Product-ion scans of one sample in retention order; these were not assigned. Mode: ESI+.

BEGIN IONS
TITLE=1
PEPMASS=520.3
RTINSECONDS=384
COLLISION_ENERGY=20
86.1 4
104.1 76
184.1 100
185.1 5
502.3 4
520.3 76
END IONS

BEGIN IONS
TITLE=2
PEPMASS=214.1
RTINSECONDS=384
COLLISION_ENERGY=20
112.1 12
121.1 24
136.1 87
150.1 13
151.1 100
152.1 12
END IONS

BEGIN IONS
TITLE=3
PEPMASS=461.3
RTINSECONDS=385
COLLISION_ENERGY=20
103.0 100
461.3 90
END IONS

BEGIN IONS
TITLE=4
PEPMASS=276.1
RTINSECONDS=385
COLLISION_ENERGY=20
276.1 100
END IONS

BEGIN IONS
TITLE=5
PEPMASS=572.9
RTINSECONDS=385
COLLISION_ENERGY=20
104.1 69
184.1 77
570.4 100
571.4 58
END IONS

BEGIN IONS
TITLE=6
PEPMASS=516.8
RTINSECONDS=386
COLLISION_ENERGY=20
86.1 5
104.1 87
184.1 100
502.3 10
END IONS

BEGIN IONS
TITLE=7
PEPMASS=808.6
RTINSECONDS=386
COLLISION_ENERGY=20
184.1 100
806.6 73
808.6 54
END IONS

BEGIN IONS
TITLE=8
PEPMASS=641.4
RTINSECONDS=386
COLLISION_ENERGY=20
430.3 91
431.3 35
432.3 100
433.3 29
448.3 54
450.3 85
626.4 44
END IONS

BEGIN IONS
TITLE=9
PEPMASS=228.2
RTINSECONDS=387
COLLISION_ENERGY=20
95.1 100
END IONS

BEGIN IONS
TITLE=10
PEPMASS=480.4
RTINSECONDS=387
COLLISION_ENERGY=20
104.1 100
184.1 61
464.3 8
478.3 16
480.3 14
480.4 60
END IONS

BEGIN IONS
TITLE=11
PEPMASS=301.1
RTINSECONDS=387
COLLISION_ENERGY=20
255.1 100
299.1 80
END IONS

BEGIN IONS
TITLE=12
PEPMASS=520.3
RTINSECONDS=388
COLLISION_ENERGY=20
104.1 76
184.1 100
185.1 5
502.3 4
520.3 79
END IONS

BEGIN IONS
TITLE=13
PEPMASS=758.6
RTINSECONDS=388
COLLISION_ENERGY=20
184.1 82
185.1 5
756.6 5
758.6 100
END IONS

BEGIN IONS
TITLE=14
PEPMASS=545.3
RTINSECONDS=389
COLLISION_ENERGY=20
104.1 78
105.1 5
184.1 100
185.1 6
526.3 6
543.3 6
545.4 49
END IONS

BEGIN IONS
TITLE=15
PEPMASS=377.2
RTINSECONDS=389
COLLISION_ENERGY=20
262.3 49
264.3 100
377.2 100
END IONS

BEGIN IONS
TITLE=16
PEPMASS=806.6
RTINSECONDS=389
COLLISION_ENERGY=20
184.1 84
806.6 100
END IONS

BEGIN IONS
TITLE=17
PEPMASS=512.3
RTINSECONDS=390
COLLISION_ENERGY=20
86.1 7
104.1 81
184.1 72
492.4 8
510.4 100
512.3 71
END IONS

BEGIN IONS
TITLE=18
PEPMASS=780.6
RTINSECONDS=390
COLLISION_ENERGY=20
184.1 100
780.6 25
END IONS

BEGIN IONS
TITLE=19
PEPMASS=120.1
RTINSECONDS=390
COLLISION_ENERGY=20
120.1 100
END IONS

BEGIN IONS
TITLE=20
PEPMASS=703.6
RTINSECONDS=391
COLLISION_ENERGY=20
184.1 100
185.1 6
701.6 11
703.6 47
END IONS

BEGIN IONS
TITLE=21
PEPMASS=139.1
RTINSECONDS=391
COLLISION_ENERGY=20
139.1 100
END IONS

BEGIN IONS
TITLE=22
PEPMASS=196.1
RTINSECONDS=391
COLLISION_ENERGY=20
94.1 32
121.0 100
END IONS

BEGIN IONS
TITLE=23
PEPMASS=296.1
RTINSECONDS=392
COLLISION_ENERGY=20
87.0 83
129.1 100
136.1 97
END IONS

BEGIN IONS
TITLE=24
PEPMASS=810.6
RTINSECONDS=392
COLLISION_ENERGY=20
184.1 100
807.6 18
808.6 67
810.6 84
END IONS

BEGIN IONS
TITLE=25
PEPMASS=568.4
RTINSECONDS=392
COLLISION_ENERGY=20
104.1 56
184.1 54
568.3 100
END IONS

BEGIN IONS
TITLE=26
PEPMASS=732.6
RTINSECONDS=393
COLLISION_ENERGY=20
184.1 100
729.6 15
730.5 17
730.6 13
732.6 42
END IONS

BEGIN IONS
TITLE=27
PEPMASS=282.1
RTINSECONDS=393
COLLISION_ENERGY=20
73.0 100
282.1 98
END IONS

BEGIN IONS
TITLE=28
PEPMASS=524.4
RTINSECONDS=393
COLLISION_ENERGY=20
86.1 4
104.1 82
105.1 4
184.1 100
185.1 7
506.4 5
521.4 4
522.4 69
524.4 95
END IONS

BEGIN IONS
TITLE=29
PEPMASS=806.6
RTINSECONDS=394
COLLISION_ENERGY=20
184.1 100
496.3 17
806.6 80
END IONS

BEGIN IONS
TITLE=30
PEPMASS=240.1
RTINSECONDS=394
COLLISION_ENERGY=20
240.1 100
END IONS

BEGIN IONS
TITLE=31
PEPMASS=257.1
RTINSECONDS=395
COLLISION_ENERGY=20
125.1 76
257.1 100
END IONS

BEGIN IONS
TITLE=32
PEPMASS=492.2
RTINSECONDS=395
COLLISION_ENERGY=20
86.1 6
104.1 84
184.1 100
478.3 10
END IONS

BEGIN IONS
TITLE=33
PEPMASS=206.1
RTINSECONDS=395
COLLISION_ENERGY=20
206.1 100
END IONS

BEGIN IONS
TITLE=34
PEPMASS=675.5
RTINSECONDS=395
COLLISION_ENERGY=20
184.1 100
673.5 6
675.6 42
END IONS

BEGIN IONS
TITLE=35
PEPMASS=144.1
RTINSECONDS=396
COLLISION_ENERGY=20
98.1 100
END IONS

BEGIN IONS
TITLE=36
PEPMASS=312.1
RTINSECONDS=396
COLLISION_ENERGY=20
91.1 29
180.1 100
END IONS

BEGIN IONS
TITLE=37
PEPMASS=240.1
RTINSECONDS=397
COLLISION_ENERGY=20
240.1 100
END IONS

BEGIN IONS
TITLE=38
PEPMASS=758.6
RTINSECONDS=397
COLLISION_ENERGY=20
184.1 71
185.1 5
756.6 5
758.6 100
END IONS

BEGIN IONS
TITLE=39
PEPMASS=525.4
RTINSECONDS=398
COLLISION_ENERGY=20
86.1 4
104.1 84
105.1 7
184.1 100
185.1 9
506.4 7
522.4 11
523.4 33
525.4 48
END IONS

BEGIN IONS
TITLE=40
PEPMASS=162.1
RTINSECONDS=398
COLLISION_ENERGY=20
145.0 100
END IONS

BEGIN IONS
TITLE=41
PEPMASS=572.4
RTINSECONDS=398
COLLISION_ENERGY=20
184.1 46
565.4 66
570.4 100
572.4 81
END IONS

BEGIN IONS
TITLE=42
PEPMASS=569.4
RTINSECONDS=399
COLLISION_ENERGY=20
104.1 100
184.1 97
569.4 63
END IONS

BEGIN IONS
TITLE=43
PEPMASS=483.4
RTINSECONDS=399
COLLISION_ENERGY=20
104.1 100
184.1 54
481.4 14
483.3 26
END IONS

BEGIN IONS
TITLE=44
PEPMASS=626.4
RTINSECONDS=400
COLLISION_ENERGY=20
414.3 100
415.3 23
432.3 34
450.3 23
626.4 33
END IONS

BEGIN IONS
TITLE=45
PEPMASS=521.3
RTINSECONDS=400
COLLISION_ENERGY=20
104.1 86
184.1 100
185.1 5
521.4 23
END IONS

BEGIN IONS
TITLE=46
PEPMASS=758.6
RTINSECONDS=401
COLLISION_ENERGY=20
184.1 72
185.1 4
756.6 5
758.6 100
END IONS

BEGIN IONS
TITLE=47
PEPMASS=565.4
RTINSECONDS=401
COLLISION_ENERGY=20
104.1 94
184.1 100
END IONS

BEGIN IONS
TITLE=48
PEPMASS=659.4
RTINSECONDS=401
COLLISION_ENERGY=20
184.1 45
413.3 37
431.3 45
448.3 100
449.3 38
464.3 88
640.3 35
642.4 46
END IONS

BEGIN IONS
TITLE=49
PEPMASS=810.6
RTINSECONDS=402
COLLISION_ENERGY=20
184.1 100
496.3 18
807.6 15
808.6 61
810.6 90
END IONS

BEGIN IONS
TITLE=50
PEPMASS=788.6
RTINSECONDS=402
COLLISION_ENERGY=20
184.1 95
185.1 11
785.6 17
786.6 100
788.6 18
END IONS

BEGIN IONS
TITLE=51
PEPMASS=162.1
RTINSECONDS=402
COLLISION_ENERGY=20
74.1 73
87.0 64
99.0 64
116.1 92
145.0 100
END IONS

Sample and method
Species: Homo sapiens
Instrument: Bruker Impact II QqTOF
Preparation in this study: Serum extracted with methanol and methyl tert-butyl ether, polar phase reconstituted in acetonitrile/water; HILIC (SeQuant ZIC-pHILIC) LC-MS/MS on Bruker Impact II QqTOF, data-dependent acquisition, positive mode.
Sample: material: serum; clinical group: compensated NAFLD-related cirrhosis; method: HILIC; SeQuant ZIC-pHILIC Column; Bruker Impact II QqTOF; chromatography: HILIC; SeQuant ZIC-pHILIC Column
Dataset: Cirrhosis-related metabolomics study
